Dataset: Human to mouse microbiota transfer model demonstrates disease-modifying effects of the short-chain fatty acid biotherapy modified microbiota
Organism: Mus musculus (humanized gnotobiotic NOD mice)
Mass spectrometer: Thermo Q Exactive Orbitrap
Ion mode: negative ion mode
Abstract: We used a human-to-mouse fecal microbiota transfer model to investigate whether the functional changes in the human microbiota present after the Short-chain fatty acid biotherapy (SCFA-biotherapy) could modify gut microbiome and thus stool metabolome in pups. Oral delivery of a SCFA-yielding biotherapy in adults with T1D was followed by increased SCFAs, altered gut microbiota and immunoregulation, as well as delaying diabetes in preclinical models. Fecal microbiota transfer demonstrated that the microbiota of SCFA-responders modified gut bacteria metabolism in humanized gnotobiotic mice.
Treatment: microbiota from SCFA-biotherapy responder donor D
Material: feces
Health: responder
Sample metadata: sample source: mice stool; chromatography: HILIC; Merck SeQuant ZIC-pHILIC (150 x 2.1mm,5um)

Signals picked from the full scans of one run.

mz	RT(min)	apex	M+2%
183.0296	8.53	1.4e6	-
184.0249	8.53	5.8e5	-
287.1252	8.53	5.0e5	-
366.1190	8.53	4.4e5	-
233.0235	8.53	4.1e5	-
191.0920	8.53	3.4e5	-
563.1510	8.54	1.5e6	-
136.9912	8.54	1.1e6	-
243.0984	8.54	9.2e5	-
157.0868	8.54	8.6e5	-
248.0784	8.54	5.8e5	-
339.1191	8.54	4.1e5	-
251.0558	8.56	2.0e6	-
331.1188	8.56	1.4e6	-
190.0726	8.56	1.3e6	-
108.0453	8.56	5.1e5	-
239.0672	8.56	4.4e5	-
85.0293	8.56	3.9e5	-
329.1827	8.56	3.5e5	-
248.1036	8.57	1.8e6	-
159.0661	8.57	5.2e5	-
356.0939	8.57	4.7e5	-
278.1025	8.57	4.4e5	-
183.0773	8.57	3.8e5	-
336.1087	8.57	3.7e5	-
338.1237	8.57	3.5e5	-
178.0507	8.59	9.8e5	-
111.0087	8.59	7.9e5	-
414.0862	8.59	5.3e5	-
617.7632	8.59	4.5e5	-
302.0813	8.60	1.5e6	-
206.9966	8.60	1.3e6	-
283.5655	8.60	1.0e6	-
267.1235	8.60	5.4e5	-
132.0664	8.60	5.3e5	-
439.1715	8.60	5.0e5	-
260.1135	8.60	4.2e5	-
385.1413	8.60	3.9e5	-
192.0666	8.62	2.1e6	-
371.1575	8.62	1.5e6	-
164.0715	8.62	3.8e5	-
349.1403	8.62	3.6e5	-
295.0821	8.62	3.6e5	-
221.0123	8.63	1.4e6	-
375.1305	8.63	7.3e5	-
290.0670	8.63	6.4e5	-
442.1938	8.63	5.3e5	-
415.1825	8.63	4.3e5	-
378.1665	8.63	4.1e5	-
128.0351	8.65	2.1e6	-
262.1206	8.65	8.3e5	-
317.1142	8.65	6.8e5	-
333.1089	8.65	4.7e5	-
296.1128	8.65	3.9e5	-
288.0552	8.65	3.7e5	-
163.0399	8.66	2.9e6	-
125.0242	8.66	2.1e6	-
243.0429	8.66	1.5e6	-
238.0830	8.66	1.1e6	-
299.1245	8.66	9.3e5	-
219.0876	8.66	5.1e5	-
353.1346	8.66	4.1e5	-
215.0924	8.66	3.6e5	-
244.1298	8.68	2.9e6	-
156.0776	8.68	2.4e6	-
139.0399	8.68	1.7e6	-
200.0645	8.68	1.6e6	-
219.1065	8.68	1.5e6	-
298.0925	8.68	1.1e6	-
261.0616	8.68	6.1e5	-
227.0228	8.68	4.9e5	-
212.1037	8.68	4.5e5	-
414.1401	8.68	4.5e5	-
228.0512	8.68	3.9e5	-
139.0511	8.68	3.9e5	-
287.0924	8.70	1.3e6	-
156.0300	8.70	1.1e6	-
149.0718	8.70	9.3e5	-
162.0770	8.70	8.5e5	-
198.0406	8.70	8.3e5	-
242.0775	8.70	6.5e5	-
117.0192	8.70	6.1e5	-
236.0381	8.70	5.0e5	-
247.0392	8.70	4.9e5	-
121.0406	8.70	4.4e5	-
275.0901	8.70	4.2e5	-
103.0034	8.70	4.2e5	-
171.0774	8.70	3.5e5	-
221.0930	8.71	8.7e5	-
140.0351	8.71	4.9e5	-
381.1303	8.71	4.8e5	-
134.0471	8.71	4.7e5	-
285.1324	8.71	3.7e5	-
156.0665	8.73	1.7e6	-
220.1185	8.73	5.1e5	-
350.1461	8.73	5.1e5	-
238.0360	8.73	4.7e5	-
182.0821	8.73	4.5e5	-
129.0555	8.73	4.4e5	-
383.1566	8.73	4.4e5	-
119.0500	8.73	3.7e5	-
342.1309	8.73	3.6e5	-
137.0354	8.73	3.4e5	-
303.1443	8.74	3.9e5	-
96.0453	8.74	3.7e5	-
295.6088	8.74	3.5e5	-
336.1084	8.74	3.4e5	-
315.0655	8.76	1.8e6	-
398.1681	8.76	1.0e6	-
191.0017	8.76	9.0e5	-
131.0348	8.76	6.0e5	-
617.2625	8.76	5.6e5	-
371.2657	8.76	5.0e5	-
204.0331	8.76	4.3e5	-
221.0564	8.76	4.0e5	-
195.1137	8.76	3.8e5	-
179.0825	8.77	9.0e5	-
331.1015	8.77	8.3e5	-
410.1463	8.77	3.8e5	-
217.0828	8.79	1.1e6	-
296.0769	8.79	5.5e5	-
107.0607	8.79	5.1e5	-
328.0703	8.79	4.6e5	-
100.0402	8.79	4.3e5	-
432.1509	8.79	3.4e5	-
202.1082	8.80	2.9e6	-
197.0564	8.80	7.6e5	-
218.0127	8.80	3.9e5	-
164.0715	8.80	3.4e5	-
201.0403	8.82	2.7e6	-
383.1271	8.82	6.5e5	-
170.0820	8.82	6.3e5	-
331.1501	8.82	5.5e5	-
276.1089	8.82	4.5e5	-
269.0780	8.82	3.8e5	-
215.1287	8.83	1.1e6	-
273.1095	8.83	5.0e5	-
175.0246	8.85	1.7e6	-
181.0175	8.85	1.2e6	-
154.0225	8.86	2.9e6	-
153.0390	8.86	6.8e5	-
108.0214	8.86	5.3e5	-
401.1073	8.86	5.0e5	-
858.1787	8.86	3.5e5	-
428.0847	8.89	1.8e6	-
202.0289	8.89	1.1e6	-
205.0174	8.89	1.0e6	-
358.1134	8.89	6.5e5	-
255.0986	8.91	2.1e6	-
160.0072	8.91	1.6e6	-
109.0293	8.91	1.2e6	-
99.0449	8.91	5.9e5	-
376.1515	8.91	5.9e5	-
421.1609	8.91	4.7e5	-
85.0293	8.91	4.3e5	-
160.0401	8.91	4.0e5	-
302.1241	8.91	3.6e5	-
283.1414	8.92	1.7e6	-
857.1769	8.92	6.2e5	-
346.1138	8.92	5.3e5	-
344.1822	8.92	5.1e5	-
306.0994	8.92	4.6e5	-
116.0174	8.92	4.0e5	-
295.0817	8.92	3.8e5	-
377.1021	8.92	3.4e5	-
221.0664	8.94	3.2e6	-
233.0664	8.94	2.7e6	-
188.0561	8.94	2.5e6	-
494.1400	8.94	4.7e5	-
486.2095	8.94	4.5e5	-
203.0925	8.94	4.4e5	-
289.0924	8.95	2.1e6	-
281.0660	8.95	9.8e5	-
355.1488	8.95	9.6e5	-
357.1186	8.95	7.7e5	-
105.0555	8.95	3.9e5	-
298.1060	8.97	1.2e6	-
219.0509	8.97	1.2e6	-
165.0304	8.97	1.0e6	-
443.0902	8.97	6.2e5	-
447.0916	8.97	6.1e5	-
144.0301	8.98	1.4e6	-
260.0231	8.98	4.9e5	-
328.1031	8.98	4.2e5	-
166.9572	8.98	3.5e5	-
145.0657	9.00	1.3e6	-
235.1188	9.00	4.7e5	-
283.0465	9.00	4.5e5	-
213.1242	9.00	4.4e5	-
329.0865	9.00	4.0e5	-
193.0174	9.01	9.7e5	-
264.0181	9.01	5.6e5	-
280.0817	9.01	4.3e5	-
378.1658	9.01	4.2e5	-
228.1351	9.01	4.2e5	-
415.1738	9.01	4.0e5	-
141.0556	9.03	6.0e5	-
177.0767	9.03	5.3e5	-
240.0989	9.03	3.8e5	-
563.1404	9.03	3.7e5	-
